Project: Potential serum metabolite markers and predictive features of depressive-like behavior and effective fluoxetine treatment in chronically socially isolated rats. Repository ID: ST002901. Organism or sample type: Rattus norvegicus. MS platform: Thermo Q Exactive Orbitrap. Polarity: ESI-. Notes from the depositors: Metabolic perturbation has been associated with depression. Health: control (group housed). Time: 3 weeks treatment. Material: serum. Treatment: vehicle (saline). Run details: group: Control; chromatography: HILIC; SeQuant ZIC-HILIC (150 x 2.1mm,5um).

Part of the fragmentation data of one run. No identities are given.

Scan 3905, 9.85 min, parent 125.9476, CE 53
115.6667 (91), 91.9738 (100), 59.8967 (72), 58.5186 (71), 57.9237 (68)

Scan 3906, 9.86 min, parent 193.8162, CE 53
160.9649 (8), 158.8476 (24), 115.1142 (7), 108.9601 (6), 88.8676 (6), 87.9734 (32), 70.9462 (100), 56.0245 (7)

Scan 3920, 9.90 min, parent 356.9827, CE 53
124.3959 (80), 113.5667 (95), 94.3335 (78), 92.7880 (100), 70.9464 (93), 56.6680 (95), 56.1427 (72), 50.5395 (73)

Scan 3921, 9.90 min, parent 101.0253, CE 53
101.0258 (52), 91.9763 (65), 73.0297 (100), 59.0139 (54), 55.0187 (55)

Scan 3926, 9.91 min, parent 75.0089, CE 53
75.0090 (100), 71.4535 (8), 66.9492 (7)

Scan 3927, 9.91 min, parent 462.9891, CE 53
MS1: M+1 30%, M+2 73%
327.1100 (100), 261.0826 (80), 169.1366 (89), 98.1272 (77), 57.0347 (62)

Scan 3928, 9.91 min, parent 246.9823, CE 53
193.2828 (66), 167.0360 (100), 144.5610 (54), 103.3590 (60), 91.9740 (61), 90.7431 (58), 88.1553 (49), 71.6705 (51), 65.3570 (54)

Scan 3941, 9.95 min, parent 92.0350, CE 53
92.0352 (100), 84.9111 (9), 65.9825 (8)

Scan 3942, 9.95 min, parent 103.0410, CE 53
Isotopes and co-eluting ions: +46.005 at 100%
103.0413 (75), 91.9735 (21), 73.0295 (52), 59.0137 (100), 57.0344 (39)

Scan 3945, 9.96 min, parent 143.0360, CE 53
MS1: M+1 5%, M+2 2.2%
143.0358 (62), 85.0298 (67), 72.0994 (64), 71.0140 (84), 69.0345 (100)

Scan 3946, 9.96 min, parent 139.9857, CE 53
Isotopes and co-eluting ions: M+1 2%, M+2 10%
139.9858 (58), 95.9354 (100), 91.9763 (4), 91.9708 (3)

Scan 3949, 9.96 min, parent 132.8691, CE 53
132.8692 (100), 115.0050 (16), 72.9930 (6), 71.0140 (13)

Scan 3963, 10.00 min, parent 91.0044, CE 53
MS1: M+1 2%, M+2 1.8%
53.9087 (100), 53.0822 (96), 52.0262 (86)

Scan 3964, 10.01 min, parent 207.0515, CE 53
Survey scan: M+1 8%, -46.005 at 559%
167.8526 (81), 142.1434 (93), 102.8889 (100), 62.0329 (71)

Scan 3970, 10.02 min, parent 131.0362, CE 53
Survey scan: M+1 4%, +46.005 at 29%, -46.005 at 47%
114.0211 (43), 85.0664 (47), 85.0303 (80), 75.0319 (39), 73.0296 (100), 71.0137 (42), 65.0267 (37), 62.0889 (38), 52.9020 (36), 51.0547 (43)

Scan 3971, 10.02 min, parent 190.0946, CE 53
190.0946 (100), 172.0712 (63), 146.8378 (4), 127.0783 (66), 107.1240 (4), 99.0556 (24), 75.0130 (24), 63.0361 (4)

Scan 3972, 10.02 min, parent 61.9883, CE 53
61.9883 (100)

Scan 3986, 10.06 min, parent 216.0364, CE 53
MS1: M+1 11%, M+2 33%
178.0129 (84), 176.2454 (90), 149.3478 (100), 119.7896 (73), 113.1388 (81), 107.4019 (76), 104.3116 (71), 61.7502 (69), 60.0121 (68)

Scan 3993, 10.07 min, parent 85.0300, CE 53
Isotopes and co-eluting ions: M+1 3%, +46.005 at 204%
85.0299 (70), 57.0345 (74), 55.0188 (100)

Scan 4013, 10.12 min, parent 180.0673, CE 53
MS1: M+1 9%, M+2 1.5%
139.1460 (100), 108.4535 (84), 84.2816 (91), 78.4140 (81), 63.6812 (75), 60.2930 (95), 59.0990 (76), 58.8596 (82), 50.2384 (80)

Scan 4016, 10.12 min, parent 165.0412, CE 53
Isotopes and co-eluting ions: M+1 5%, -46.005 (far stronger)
158.8193 (79), 156.0503 (78), 153.0676 (75), 150.9615 (100), 136.1375 (89), 119.9990 (74), 118.9939 (77), 110.1011 (99), 93.1241 (81), 92.9986 (76), 91.8847 (80), 77.8797 (77), 68.0231 (86), 66.9182 (78)

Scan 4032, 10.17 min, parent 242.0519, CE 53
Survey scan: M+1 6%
222.6811 (38), 218.3053 (40), 144.1043 (38), 111.8234 (35), 107.7331 (45), 99.9698 (35), 61.9883 (100), 54.6539 (32)

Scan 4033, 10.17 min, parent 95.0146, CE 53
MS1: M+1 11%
95.0147 (51), 90.7639 (10), 77.1274 (10), 67.0190 (100), 65.4987 (10), 65.0034 (16), 61.2271 (10)

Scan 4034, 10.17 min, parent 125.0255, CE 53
125.0252 (100), 97.0301 (72), 96.1817 (43), 79.1093 (44), 64.6910 (44), 57.3031 (37)

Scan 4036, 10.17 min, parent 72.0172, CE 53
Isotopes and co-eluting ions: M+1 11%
72.0174 (100), 56.8826 (30)

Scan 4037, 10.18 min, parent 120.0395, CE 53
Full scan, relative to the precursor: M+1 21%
107.0284 (25), 105.1370 (25), 91.9762 (25), 74.9129 (21), 60.0170 (100), 59.0136 (89), 52.9284 (21)

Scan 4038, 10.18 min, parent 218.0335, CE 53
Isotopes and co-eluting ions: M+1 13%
138.8777 (80), 91.9754 (100), 75.4428 (69), 62.8726 (68), 61.6777 (65), 55.4952 (82)

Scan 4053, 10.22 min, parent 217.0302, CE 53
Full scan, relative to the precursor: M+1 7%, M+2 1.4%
160.4009 (83), 110.6979 (80), 101.5677 (100), 93.2589 (88), 62.1195 (68)

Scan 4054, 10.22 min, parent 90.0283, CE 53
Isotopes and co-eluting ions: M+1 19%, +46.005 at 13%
90.0284 (100), 79.6664 (4), 73.8284 (4), 72.0174 (6), 71.7141 (4), 69.8201 (4), 63.2816 (4), 57.9131 (5)

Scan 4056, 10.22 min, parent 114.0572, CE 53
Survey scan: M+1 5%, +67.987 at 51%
114.0574 (100), 86.0335 (13), 85.0300 (6), 64.0116 (5)

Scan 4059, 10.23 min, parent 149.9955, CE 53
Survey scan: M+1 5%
149.9960 (100), 143.9627 (84), 124.8894 (81), 70.8807 (85)

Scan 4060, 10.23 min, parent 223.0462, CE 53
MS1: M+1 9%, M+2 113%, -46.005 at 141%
159.2457 (76), 91.9732 (100)

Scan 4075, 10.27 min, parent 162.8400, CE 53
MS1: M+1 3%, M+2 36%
162.8401 (100), 54.9551 (3), 53.6086 (3)

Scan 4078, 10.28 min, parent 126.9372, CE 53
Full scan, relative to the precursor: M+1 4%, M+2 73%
82.9466 (100), 58.5899 (24), 57.1280 (19), 52.5184 (17)

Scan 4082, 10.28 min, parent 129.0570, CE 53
84.9436 (100)

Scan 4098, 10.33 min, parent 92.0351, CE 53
92.0354 (100), 88.1852 (9), 75.2048 (10), 69.1416 (12), 53.9305 (11), 52.7386 (9)

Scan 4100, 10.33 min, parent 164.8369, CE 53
164.8371 (100), 159.7555 (11), 99.4823 (9), 76.0329 (10), 62.7390 (9), 60.8143 (9), 55.1211 (10)

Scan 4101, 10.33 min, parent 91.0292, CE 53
91.0295 (100), 89.5068 (23), 88.8437 (31), 81.4591 (24), 72.7897 (25), 59.2843 (25), 55.2694 (20)

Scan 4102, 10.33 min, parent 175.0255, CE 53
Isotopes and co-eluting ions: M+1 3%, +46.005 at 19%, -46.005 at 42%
154.2015 (48), 103.5157 (41), 87.0093 (100), 80.7576 (45), 79.3549 (41), 78.1127 (38)

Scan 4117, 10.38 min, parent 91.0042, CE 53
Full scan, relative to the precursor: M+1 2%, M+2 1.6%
71.4187 (95), 62.9677 (87), 61.6745 (100), 58.2545 (95), 57.7475 (98), 56.9124 (94), 53.4700 (95)

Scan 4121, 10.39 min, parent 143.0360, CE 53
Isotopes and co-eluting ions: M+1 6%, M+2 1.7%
115.0693 (99), 100.2977 (91), 88.0453 (100), 64.6623 (84)

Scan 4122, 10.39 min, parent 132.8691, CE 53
132.8690 (100), 115.0050 (36), 96.1317 (7), 72.9934 (8), 71.0139 (25)

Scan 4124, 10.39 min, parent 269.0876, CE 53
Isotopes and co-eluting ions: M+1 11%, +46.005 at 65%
235.9822 (29), 212.1089 (30), 130.1363 (24), 89.0252 (100)

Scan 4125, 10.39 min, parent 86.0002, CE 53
86.0001 (100), 65.2929 (28), 53.1484 (24), 51.2464 (21)

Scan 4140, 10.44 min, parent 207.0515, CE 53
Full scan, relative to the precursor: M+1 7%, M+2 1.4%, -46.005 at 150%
183.1654 (100), 169.1204 (98), 82.7779 (91), 69.1679 (76), 65.8506 (75)

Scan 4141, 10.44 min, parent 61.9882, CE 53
61.9883 (100)

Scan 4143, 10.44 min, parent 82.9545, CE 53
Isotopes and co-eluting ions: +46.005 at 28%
82.9546 (100), 66.9592 (10), 51.9309 (2), 50.9035 (4)

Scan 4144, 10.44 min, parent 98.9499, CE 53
98.9499 (100), 88.0865 (10), 82.9545 (13), 71.0141 (19)

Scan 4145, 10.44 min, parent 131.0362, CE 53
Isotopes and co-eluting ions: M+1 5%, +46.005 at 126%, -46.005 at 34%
116.9861 (69), 113.0366 (86), 85.0662 (100), 85.0298 (99), 58.0296 (96), 57.0313 (61)

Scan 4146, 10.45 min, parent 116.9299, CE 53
116.9306 (54), 99.9565 (25), 99.9270 (100), 73.0296 (63), 59.0138 (26)

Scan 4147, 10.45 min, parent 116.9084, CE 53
99.9269 (100), 82.1008 (31), 73.0294 (60), 71.0504 (75)

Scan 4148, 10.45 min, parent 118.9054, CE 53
83.9526 (16), 72.9927 (18), 71.0139 (29), 59.0138 (100)

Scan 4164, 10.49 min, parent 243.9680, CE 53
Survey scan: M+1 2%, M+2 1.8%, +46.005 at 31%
204.8187 (81), 104.1864 (74), 99.9267 (100), 58.7791 (73), 50.3179 (82)

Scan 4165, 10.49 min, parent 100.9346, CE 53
73.0297 (100), 71.0140 (39), 59.0137 (71), 55.0186 (41)

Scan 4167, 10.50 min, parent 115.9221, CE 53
110.9483 (100), 106.4434 (88), 86.9688 (93), 84.7681 (95), 74.5154 (96)

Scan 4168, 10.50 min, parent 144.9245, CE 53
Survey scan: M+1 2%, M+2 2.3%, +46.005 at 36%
121.5926 (79), 119.5421 (100), 91.9749 (100), 80.5653 (89), 79.0394 (82)

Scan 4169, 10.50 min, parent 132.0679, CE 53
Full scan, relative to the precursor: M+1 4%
132.0683 (100), 121.0171 (20), 112.0416 (31), 101.1379 (18), 91.9758 (16), 52.9986 (17)

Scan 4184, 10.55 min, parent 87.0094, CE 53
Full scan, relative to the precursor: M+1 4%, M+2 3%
87.0094 (100), 76.7946 (10), 64.1712 (9), 55.3344 (8), 54.8154 (9), 52.2379 (8)

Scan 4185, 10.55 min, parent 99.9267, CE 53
92.9209 (57), 92.0069 (58), 91.9746 (100), 54.0699 (47)

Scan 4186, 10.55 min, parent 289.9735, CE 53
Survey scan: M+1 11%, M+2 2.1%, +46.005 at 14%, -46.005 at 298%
256.6090 (90), 248.9732 (100), 204.1620 (91), 158.5992 (93), 149.7050 (89), 133.5884 (83), 101.0711 (99), 73.1649 (85)

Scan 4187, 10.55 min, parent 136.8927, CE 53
125.0273 (18), 93.0354 (100), 85.0947 (20), 77.0135 (25)

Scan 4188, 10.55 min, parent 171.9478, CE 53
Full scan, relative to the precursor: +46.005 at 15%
167.4431 (82), 158.2368 (100), 99.8815 (81), 96.0716 (83), 94.6070 (86), 85.7463 (85), 57.4491 (77), 57.0256 (73), 56.2251 (72), 54.8301 (74), 54.0900 (77), 50.7547 (75)

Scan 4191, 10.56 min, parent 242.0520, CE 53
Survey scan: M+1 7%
195.2377 (60), 177.8017 (48), 158.1478 (49), 148.0744 (50), 91.9751 (100), 61.9884 (86)

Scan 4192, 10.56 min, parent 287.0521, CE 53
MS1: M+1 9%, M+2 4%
265.0039 (17), 220.6206 (17), 163.6065 (18), 111.0213 (100), 61.6566 (14), 60.4935 (13), 55.5216 (13), 53.5764 (12)

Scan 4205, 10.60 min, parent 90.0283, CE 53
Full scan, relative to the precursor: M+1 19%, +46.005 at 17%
90.0284 (100), 84.6649 (4), 84.5250 (5), 82.2223 (4), 80.2322 (4), 75.1393 (4), 59.5034 (4), 58.8228 (4), 58.7506 (3), 58.3491 (3)

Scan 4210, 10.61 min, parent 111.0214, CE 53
111.0211 (100), 65.9696 (86), 53.0008 (61), 50.9978 (52)

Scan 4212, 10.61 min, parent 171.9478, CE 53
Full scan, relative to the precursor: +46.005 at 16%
134.2014 (50), 91.9749 (57), 84.5981 (44), 73.7059 (47), 71.0308 (38), 61.9884 (100)

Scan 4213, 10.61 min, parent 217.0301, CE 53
194.5998 (100), 144.7858 (94), 97.7055 (86), 76.9394 (87), 63.8160 (78), 59.6659 (76)

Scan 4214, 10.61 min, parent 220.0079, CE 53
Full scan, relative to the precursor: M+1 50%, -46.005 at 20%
135.0312 (100), 97.0857 (42), 75.0091 (83), 72.9930 (39), 67.0184 (32), 61.9883 (64)

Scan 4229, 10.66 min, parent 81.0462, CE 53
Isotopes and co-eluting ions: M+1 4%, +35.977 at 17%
81.0463 (100), 60.4535 (5)

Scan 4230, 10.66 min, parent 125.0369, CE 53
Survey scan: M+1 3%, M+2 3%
105.5336 (18), 86.1774 (18), 81.0463 (100), 64.6634 (18), 60.6841 (14), 58.3979 (14), 57.2868 (14), 56.0115 (21), 50.8985 (13)

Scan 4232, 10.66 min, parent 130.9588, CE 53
96.5233 (41), 85.0666 (100), 85.0303 (74), 69.1981 (39), 64.1363 (36), 58.5435 (37)

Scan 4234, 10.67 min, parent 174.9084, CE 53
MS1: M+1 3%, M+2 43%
143.0933 (98), 139.0051 (95), 102.8126 (100), 82.3431 (84), 80.5592 (76)

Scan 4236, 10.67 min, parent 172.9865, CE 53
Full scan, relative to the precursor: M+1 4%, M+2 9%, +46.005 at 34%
154.9493 (55), 128.1239 (52), 89.0250 (100), 59.9615 (48)

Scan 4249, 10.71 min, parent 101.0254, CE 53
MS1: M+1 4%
101.0254 (76), 93.0752 (35), 90.0758 (32), 73.0296 (100), 71.0140 (37), 59.0136 (75)

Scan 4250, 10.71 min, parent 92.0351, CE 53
92.0353 (100), 82.4363 (8), 74.8153 (8), 63.4213 (9), 56.5195 (8)

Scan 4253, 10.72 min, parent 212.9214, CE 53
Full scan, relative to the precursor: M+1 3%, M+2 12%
184.4845 (53), 116.8719 (52), 111.6552 (53), 95.2868 (46), 93.1894 (56), 91.9765 (100), 90.6435 (43), 75.5941 (42), 75.5030 (45), 62.0351 (41), 58.3712 (41), 58.1859 (37)

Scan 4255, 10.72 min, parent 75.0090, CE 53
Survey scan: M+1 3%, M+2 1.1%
75.0090 (100), 72.9931 (7), 70.5120 (5), 68.7845 (5), 50.4587 (5)

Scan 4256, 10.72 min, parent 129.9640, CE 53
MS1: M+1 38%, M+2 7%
91.9747 (100), 79.7317 (34), 69.2045 (35), 63.4073 (38), 59.9905 (36), 53.9487 (38)

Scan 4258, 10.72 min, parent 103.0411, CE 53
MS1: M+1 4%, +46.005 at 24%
103.0412 (86), 82.2192 (25), 78.2824 (23), 63.5656 (24), 61.1335 (21), 59.0136 (100), 57.0343 (45)

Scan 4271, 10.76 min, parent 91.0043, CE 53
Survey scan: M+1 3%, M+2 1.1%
82.3235 (99), 63.0783 (100), 62.1220 (79), 59.7580 (84), 58.9459 (81), 58.1473 (89), 51.6243 (85)

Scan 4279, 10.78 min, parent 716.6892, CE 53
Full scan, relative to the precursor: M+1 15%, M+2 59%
548.7686 (27), 464.8049 (33), 463.9650 (11), 443.1258 (11), 380.8438 (36), 377.0281 (10), 313.0652 (9), 296.8823 (20), 217.8045 (10), 178.9070 (10), 169.1073 (9), 133.0733 (11), 128.9608 (100), 91.9744 (31)

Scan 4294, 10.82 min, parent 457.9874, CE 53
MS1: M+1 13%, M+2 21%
447.5080 (28), 239.2047 (24), 112.0526 (23), 91.9754 (100), 58.0194 (21)

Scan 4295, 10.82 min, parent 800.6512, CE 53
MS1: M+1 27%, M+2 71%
752.2972 (13), 695.5139 (13), 632.7296 (24), 548.7659 (27), 464.8078 (34), 128.9609 (100), 91.9730 (39), 79.9611 (10)

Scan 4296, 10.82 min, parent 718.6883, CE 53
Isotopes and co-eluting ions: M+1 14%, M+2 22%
548.7679 (25), 466.8065 (35), 464.8050 (28), 380.8425 (35), 128.9613 (100), 91.9772 (71), 91.9709 (33)

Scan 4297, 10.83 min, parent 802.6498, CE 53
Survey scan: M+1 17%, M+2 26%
647.7831 (19), 550.7665 (26), 548.7625 (25), 167.9089 (17), 128.9610 (100), 105.8784 (23), 94.9123 (16), 92.9254 (19), 91.9774 (20), 66.0623 (18)

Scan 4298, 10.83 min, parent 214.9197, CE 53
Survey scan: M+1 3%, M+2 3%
76.9114 (100), 70.6915 (88), 56.6561 (83), 55.8571 (84), 55.0244 (91)

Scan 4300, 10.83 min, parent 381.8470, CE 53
221.1592 (100), 81.9986 (81), 62.0393 (62), 54.9662 (59)

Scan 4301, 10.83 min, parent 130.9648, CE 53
119.0311 (45), 85.0300 (100), 70.6656 (43)

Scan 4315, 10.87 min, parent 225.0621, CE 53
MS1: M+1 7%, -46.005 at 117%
91.9775 (100), 91.9716 (74), 90.8585 (37), 77.9662 (40)

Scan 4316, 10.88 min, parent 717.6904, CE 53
591.4921 (100), 289.8065 (83), 177.4104 (84), 151.2287 (77), 100.6305 (86), 85.7069 (77), 62.3660 (64), 55.3139 (68), 53.2088 (60), 51.8186 (79)
